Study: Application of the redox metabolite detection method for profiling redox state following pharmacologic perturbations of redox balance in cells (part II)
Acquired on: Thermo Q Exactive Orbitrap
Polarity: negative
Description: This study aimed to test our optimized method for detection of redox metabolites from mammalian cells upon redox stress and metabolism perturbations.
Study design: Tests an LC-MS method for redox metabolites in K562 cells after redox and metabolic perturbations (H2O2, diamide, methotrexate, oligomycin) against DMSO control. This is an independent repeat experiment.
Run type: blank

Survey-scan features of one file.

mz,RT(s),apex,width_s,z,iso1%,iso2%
116.929,156,1.8e6,15,-,-,-
135.971,156,4.3e5,55,-,-,-
115.076,156,3.9e5,20,-,-,-
74.991,156,2.0e5,13,-,-,-
92.022,156,1.1e5,13,-,-,-
93.001,156,5.4e4,11,-,-,-
199.098,156,4.2e4,173,-,-,-
193.087,158,4.8e4,17,-,-,-
81.046,161,6.8e5,31,-,-,-
166.054,165,1.7e6,13,-,-,-
250.037,165,4.7e4,10,-,-,-
337.331,167,3.4e4,32,-,-,-
115.076,172,4.0e5,9,-,-,-
100.986,174,3.7e5,42,-,-,-
105.989,174,3.4e4,55,-,-,-
94.981,176,1.5e6,22,-,-,-
130.931,176,3.2e4,46,-,-,-
115.076,178,4.4e5,7,-,-,-
121.030,180,5.9e5,22,-,-,-
128.035,182,4.2e5,11,-,-,-
99.045,182,3.5e4,63,-,-,-
416.843,185,3.4e4,38,-,-,-
166.054,189,1.7e6,15,-,-,-
81.046,189,6.3e5,13,-,-,-
156.943,189,6.9e4,55,-,-,-
116.929,191,1.3e6,31,-,-,-
114.056,196,3.3e4,122,-,-,-
128.035,198,4.0e5,13,-,-,-
312.915,198,5.7e4,22,-,-,-
262.908,200,4.0e4,37,-,-,-
131.071,200,3.2e4,31,-,-,-
100.986,202,3.8e5,26,-,-,-
143.035,202,3.2e4,112,-,-,-
81.046,207,6.6e5,15,-,-,-
73.030,207,4.0e5,22,-,-,-
121.030,207,3.5e5,20,-,-,-
76.970,209,1.8e5,109,-,-,-
169.000,209,5.5e4,15,-,-,-
298.914,209,4.3e4,17,-,-,-
166.016,209,3.5e4,37,-,-,-
309.174,211,3.2e4,30,-,-,-
91.022,213,5.0e5,9,-,-,-
224.916,213,4.4e4,14,-,-,-
166.054,215,1.7e6,11,-,-,-
87.045,215,1.9e5,44,-,-,-
137.025,215,4.1e4,55,-,-,-
128.035,220,3.8e5,11,-,-,-
244.986,220,3.5e4,22,-,-,-
135.971,222,3.1e5,9,-,-,-
115.076,224,4.0e5,31,-,-,-
166.054,226,1.8e6,24,-,-,-
128.035,226,3.3e5,9,-,-,-
220.936,226,4.2e4,46,-,-,-
360.889,226,4.2e4,39,-,-,-
206.163,233,3.2e4,44,-,-,-
355.099,233,3.1e4,8,-,-,-
81.046,235,6.6e5,24,-,-,-
122.968,235,3.9e5,87,-,-,-
135.971,235,3.6e5,11,-,-,-
135.045,235,4.6e4,359,-,-,-
257.982,239,3.9e5,17,1,16,11
105.046,239,1.5e5,234,-,-,-
306.986,239,1.0e5,20,-,-,-
260.929,239,3.2e4,41,-,-,-
394.966,240,1.2e6,17,1,16,9
138.986,241,5.3e4,15,-,-,-
258.921,241,3.7e4,107,-,-,-
229.987,243,3.6e4,20,-,-,-
121.030,244,3.6e5,42,-,-,-
416.948,244,9.1e4,17,1,15,-
456.940,244,4.9e4,13,-,-,-
320.896,244,4.5e4,152,1,20,-
152.989,244,4.4e4,20,-,-,-
103.040,244,3.7e4,42,-,-,-
76.970,248,1.9e5,107,-,-,-
166.054,250,1.8e6,15,-,-,-
267.233,250,4.5e4,40,-,-,-
173.082,250,3.9e4,28,-,-,-
154.015,250,3.8e4,33,-,-,-
128.035,252,4.0e5,9,-,-,-
207.012,252,3.5e4,182,-,-,-
91.022,255,5.2e5,7,-,-,-
135.971,255,3.5e5,24,-,-,-
82.049,257,3.5e4,162,-,-,-
132.868,257,3.3e4,39,-,-,-
137.025,257,3.1e4,144,-,-,-
250.153,257,3.1e4,4,-,-,-
128.997,263,2.7e5,149,-,-,-
130.931,263,3.3e4,42,-,-,-
100.986,266,3.9e5,96,-,-,-
81.046,268,6.8e5,13,-,-,-
128.035,270,4.5e5,15,-,-,-
170.082,270,4.5e4,149,-,-,-
166.054,272,1.8e6,13,-,-,-
94.981,272,1.7e6,112,-,-,-
91.022,272,5.5e5,15,-,-,-
156.943,272,8.4e4,98,-,-,-
168.030,272,3.9e4,171,-,-,-
157.124,274,7.8e5,746,-,-,-
122.968,274,4.0e5,105,-,-,-
227.072,274,3.1e4,34,-,-,-
115.076,276,4.3e5,63,-,-,-
81.046,279,6.0e5,7,-,-,-
93.001,279,3.3e4,17,-,-,-
113.024,283,3.6e4,177,-,-,-
135.971,285,4.4e5,26,-,-,-
121.030,285,3.9e5,39,-,-,-
201.077,285,3.1e4,28,-,-,-
116.929,290,5.0e5,9,-,-,-
128.035,290,4.1e5,9,-,-,-
400.869,290,1.1e5,373,-,-,-
328.169,290,3.5e4,15,-,-,-
166.054,292,1.8e6,20,-,-,-
195.906,292,3.2e4,39,-,-,-
81.046,294,5.9e5,107,-,-,-
87.045,294,1.8e5,462,-,-,-
260.129,296,3.9e4,4,-,-,-
73.029,301,4.4e5,79,-,-,-
166.016,301,3.7e4,28,-,-,-
188.093,303,4.1e4,87,-,-,-
194.082,305,3.5e4,138,-,-,-
73.030,307,4.3e5,136,-,-,-
94.981,309,1.6e6,175,-,-,-
156.943,314,1.0e5,20,-,-,-
100.986,316,3.7e5,18,-,-,-
89.024,316,2.6e5,192,-,-,-
224.166,318,3.2e4,18,-,-,-
156.067,320,3.2e4,116,-,-,-
89.024,322,2.7e5,112,-,-,-
377.984,322,1.3e5,273,1,10,-
156.943,322,9.4e4,13,-,-,-
166.054,325,1.9e6,42,-,-,-
121.030,325,4.4e5,13,-,-,-
294.904,325,2.4e5,458,-,-,-
116.072,325,3.2e4,81,-,-,-
88.040,325,3.1e4,59,-,-,-
228.932,327,5.8e5,485,1,4,-
244.906,327,1.0e5,361,-,-,-
290.029,327,9.3e4,329,-,-,-
417.976,327,7.7e4,210,-,-,-
209.091,327,3.7e4,87,-,-,-
128.035,329,4.2e5,20,-,-,-
169.087,329,4.4e4,166,-,-,-
114.056,329,3.8e4,24,-,-,-
159.103,329,3.1e4,35,-,-,-
135.971,331,3.5e5,28,-,-,-
156.943,333,1.1e5,20,-,-,-
310.878,333,7.6e4,354,-,-,-
483.948,335,4.4e4,131,-,-,-
268.925,336,6.3e4,9,-,-,-
107.050,336,3.4e4,125,-,-,-
121.030,338,4.2e5,9,-,-,-
91.022,340,4.9e5,24,1,3,-
128.997,340,2.6e5,9,-,-,-
313.910,345,3.4e4,16,-,-,-
146.966,346,4.2e5,13,-,-,-
115.076,346,3.8e5,9,-,-,-
273.917,346,4.8e4,11,-,-,-
207.945,346,4.2e4,13,-,-,-
251.032,346,3.1e4,12,-,-,-
91.022,349,5.6e5,9,-,-,-
355.188,350,7.1e4,91,1,21,-
121.030,351,4.8e5,9,-,-,-
114.056,351,3.3e4,77,-,-,-
101.981,351,3.2e4,18,-,-,-
123.902,353,4.5e4,133,-,-,-
416.843,355,3.6e4,68,-,-,-
350.871,357,5.3e4,155,-,-,-
220.936,357,3.4e4,15,-,-,-
100.986,360,3.7e5,33,-,-,-
128.997,362,2.8e5,48,-,-,-
166.054,364,1.9e6,11,-,-,-
121.030,364,4.8e5,11,-,-,-
140.986,366,3.2e4,11,-,-,-
132.868,371,7.2e4,118,-,-,-
143.035,371,3.1e4,88,-,-,-
105.989,371,3.1e4,11,-,-,-
166.054,373,1.8e6,9,-,-,-
91.022,373,5.0e5,9,-,-,-
115.076,373,3.7e5,15,-,-,-
312.011,373,1.8e5,401,-,-,-
135.971,379,3.4e5,31,-,-,-
170.997,379,1.6e5,297,-,-,-
115.076,386,3.9e5,18,-,-,-
96.977,386,4.5e4,9,-,-,-
91.022,388,4.8e5,15,-,-,-
128.035,388,3.8e5,20,1,9,-
334.897,388,1.8e5,419,-,-,-
166.054,390,1.9e6,33,-,-,-
121.030,390,6.2e5,28,-,-,-
242.104,392,3.5e4,11,-,-,-
122.968,395,4.0e5,63,-,-,-
170.102,401,4.3e4,238,-,-,-
171.066,406,1.1e5,20,-,-,-
76.970,408,1.7e5,59,-,-,-
166.054,412,1.7e6,9,-,-,-
170.028,412,3.5e4,199,-,-,-
440.861,414,5.4e4,22,-,-,-
134.073,414,3.2e4,24,-,-,-
91.022,417,4.7e5,13,-,-,-
128.035,419,4.1e5,22,-,-,-
166.054,421,1.7e6,9,-,-,-
158.944,423,3.1e4,85,-,-,-
224.916,427,4.9e4,11,-,-,-
128.997,432,2.6e5,24,-,-,-
162.960,434,2.0e5,461,-,-,-
81.046,436,2.6e5,85,-,-,-
411.959,436,3.4e4,22,-,-,-
91.022,438,5.0e5,7,-,-,-
122.968,438,3.8e5,103,-,-,-
115.076,438,3.5e5,13,-,-,-
140.966,441,1.4e5,92,-,-,-
116.035,441,3.3e4,61,-,-,-
187.061,443,3.6e4,232,-,-,-
173.082,443,3.4e4,236,-,-,-
91.022,445,4.6e5,7,-,-,-
73.030,445,3.6e5,31,-,-,-
128.035,449,3.7e5,11,-,-,-
166.054,452,1.6e6,17,-,-,-
74.994,452,1.7e5,90,-,-,-
90.971,454,2.2e5,103,-,-,-
221.118,454,4.7e4,9,-,-,-
212.002,454,3.2e4,94,-,-,-
159.066,462,4.1e4,405,-,-,-
143.035,462,3.4e4,39,-,-,-
238.109,465,4.1e4,6,-,-,-
300.894,465,3.2e4,8,-,-,-
128.997,467,2.4e5,26,-,-,-
102.056,467,1.2e5,383,-,-,-
96.977,467,4.8e4,13,-,-,-
434.843,467,4.5e4,57,-,-,-
99.045,467,3.6e4,265,-,-,-
201.077,467,3.2e4,122,-,-,-
140.966,469,1.7e5,31,-,-,-
128.035,471,3.6e5,33,-,-,-
115.076,471,3.3e5,7,-,-,-
73.030,473,4.1e5,20,-,-,-
330.010,473,4.2e4,163,-,-,-
91.022,476,4.5e5,11,-,-,-
170.028,476,3.2e4,9,-,-,-
143.108,486,7.1e5,15,-,-,-
91.022,489,4.7e5,9,-,-,-
135.030,489,3.5e5,17,-,-,-
115.077,489,3.4e5,17,-,-,-
96.978,489,5.5e4,17,-,-,-
94.981,491,1.4e6,28,-,-,-
224.916,491,4.1e4,16,-,-,-
268.071,493,4.0e4,164,-,-,-
90.971,497,2.6e5,33,-,-,-
143.108,500,7.3e5,79,-,-,-
132.868,500,8.2e4,39,-,-,-
134.865,500,5.4e4,31,-,-,-
123.902,500,4.7e4,24,-,-,-
328.169,500,4.4e4,12,-,-,-
107.050,500,3.5e4,101,-,-,-
103.999,502,9.8e4,446,-,-,-
96.977,502,5.3e4,13,-,-,-
418.867,504,5.6e4,156,-,-,-
145.014,504,3.6e4,153,-,-,-
173.046,504,3.6e4,87,-,-,-
91.022,506,4.6e5,9,-,-,-
96.977,508,5.6e4,11,-,-,-
352.895,511,1.1e5,239,-,-,-
165.012,511,3.6e4,15,-,-,-
91.022,513,5.2e5,7,-,-,-
128.035,513,3.5e5,20,-,-,-
154.948,513,5.7e4,173,-,-,-
111.020,513,3.1e4,94,-,-,-
132.030,513,3.1e4,112,-,-,-
127.040,515,3.2e4,26,-,-,-
250.037,519,3.1e4,9,-,-,-
199.098,521,3.2e4,37,-,-,-
128.035,524,3.8e5,15,1,8,-
328.880,524,1.2e5,304,-,-,-
138.020,524,9.9e4,611,-,-,-
114.056,524,3.8e4,24,-,-,-
207.103,524,3.1e4,55,-,-,-
166.054,526,1.1e6,9,-,-,-
138.942,526,3.2e4,63,-,-,-
157.051,535,3.8e4,155,-,-,-
300.894,535,3.2e4,15,-,-,-
145.124,535,3.1e4,74,-,-,-
91.022,537,4.8e5,9,-,-,-
122.968,537,3.6e5,92,-,-,-
128.997,537,2.7e5,247,-,-,-
187.001,537,9.8e4,135,-,-,-
165.027,537,4.7e4,11,-,-,-
290.017,537,3.7e4,162,-,-,-
292.905,537,3.4e4,12,-,-,-
100.986,539,3.3e5,278,-,-,-
140.966,539,2.5e5,81,-,-,-
394.852,543,6.5e4,199,-,-,-
412.850,543,5.4e4,12,-,-,-
226.994,546,4.8e4,33,-,-,-
227.916,548,4.0e4,20,-,-,-
170.102,548,3.3e4,26,-,-,-
175.025,554,5.2e5,35,1,7,-
115.004,554,6.9e4,50,-,-,-
288.887,554,6.8e4,7,-,-,-
137.987,554,6.6e4,243,-,-,-
96.977,554,6.5e4,9,-,-,-
165.027,556,6.0e4,11,-,-,-
134.865,556,4.3e4,24,-,-,-
249.997,556,3.2e4,16,-,-,-
174.955,559,4.1e4,20,-,-,-
143.035,559,3.3e4,17,-,-,-
208.935,559,3.2e4,20,-,-,-
129.039,559,3.1e4,22,-,-,-
94.981,561,2.3e6,140,-,-,-
172.958,561,4.9e5,24,-,-,-
91.022,561,4.8e5,11,-,-,-
115.076,561,3.5e5,92,-,-,-
169.087,561,3.9e4,11,-,-,-
250.153,561,3.1e4,10,-,-,-
166.023,563,9.3e5,114,1,3,-
76.970,563,2.5e5,81,-,-,-
154.948,563,1.2e5,35,-,-,-
96.978,563,7.9e4,9,-,-,-
134.961,563,4.8e4,101,-,-,-
173.958,563,4.8e4,33,-,-,-
154.015,563,4.3e4,284,-,-,-
259.920,563,3.8e4,8,-,-,-
194.940,563,3.6e4,13,-,-,-
132.030,563,3.1e4,17,-,-,-
232.925,564,5.4e4,13,-,-,-
167.023,565,8.4e4,98,-,-,-
191.020,565,7.2e4,337,-,-,-
247.912,565,6.0e4,10,-,-,-
146.025,565,3.7e4,17,-,-,-
328.925,566,3.9e4,27,-,-,-
162.960,567,1.4e5,9,-,-,-
221.118,567,4.9e4,13,-,-,-
292.966,570,3.8e4,4,-,-,-
165.019,572,1.1e7,114,-,-,-
121.030,572,4.6e6,118,1,7,1
101.061,572,1.6e5,701,-,-,-
232.925,572,5.1e4,4,-,-,-
123.902,572,4.1e4,70,-,-,-
113.024,574,4.4e4,20,-,-,-
145.124,576,3.1e4,22,-,-,-
91.022,578,5.0e5,13,-,-,-
135.971,580,2.5e5,217,-,-,-
140.966,580,2.4e5,28,-,-,-
116.080,580,3.1e4,63,-,-,-
137.025,583,3.5e4,125,-,-,-
312.902,585,1.4e5,232,1,19,16
304.921,585,7.1e4,132,1,34,-
76.991,585,5.6e4,190,-,-,-
289.897,585,3.3e4,15,-,-,-
256.911,587,4.6e4,23,-,-,-
300.894,587,3.7e4,29,-,-,-
247.912,589,6.1e4,63,-,-,-
244.992,589,3.1e4,21,-,-,-
91.022,591,4.4e5,9,-,-,-
246.930,591,3.4e5,313,-,-,-
174.975,594,3.7e4,179,-,-,-
158.976,594,3.7e4,169,-,-,-
239.950,595,3.7e4,92,-,-,-
312.012,596,5.6e4,49,-,-,-
239.923,596,4.0e4,8,-,-,-
338.896,596,3.6e4,43,-,-,-
362.855,596,3.6e4,31,-,-,-
90.971,598,3.6e5,171,-,-,-
74.994,598,3.1e5,392,-,-,-
247.931,598,5.3e4,85,-,-,-
278.941,598,4.2e4,77,-,-,-
206.938,600,1.1e5,372,-,-,-
286.923,600,1.0e5,283,-,-,-
181.959,600,5.3e4,241,-,-,-
370.893,600,4.2e4,91,-,-,-
224.948,600,4.0e4,149,-,-,-
214.934,602,5.5e4,190,-,-,-
174.941,602,3.7e4,184,-,-,-
166.054,604,6.3e5,15,-,-,-
91.022,604,5.0e5,24,-,-,-
165.027,604,4.5e4,9,-,-,-
232.925,604,3.9e4,5,-,-,-
580.260,604,3.8e4,142,-,-,-
132.984,609,1.1e5,214,-,-,-
181.014,609,6.4e4,98,-,-,-
378.874,609,3.2e4,135,-,-,-
84.009,611,1.3e5,449,-,-,-
141.966,611,4.1e4,243,-,-,-
296.883,611,3.2e4,12,-,-,-
172.977,613,1.2e5,199,-,-,-
280.906,613,1.2e5,328,-,-,-
166.054,615,6.0e5,18,-,-,-
412.850,615,5.4e4,113,-,-,-
198.955,615,3.6e4,28,-,-,-
248.928,618,5.8e4,162,-,-,-
320.897,618,3.3e4,20,-,-,-
115.076,620,3.1e5,7,-,-,-
182.956,620,6.1e4,238,-,-,-
227.916,620,5.3e4,27,-,-,-
100.973,622,3.1e4,125,-,-,-
140.966,624,2.6e5,90,-,-,-
96.977,624,5.9e4,13,-,-,-
240.946,624,4.1e4,101,-,-,-
350.870,624,3.1e4,40,-,-,-
238.949,629,1.4e5,201,-,-,-
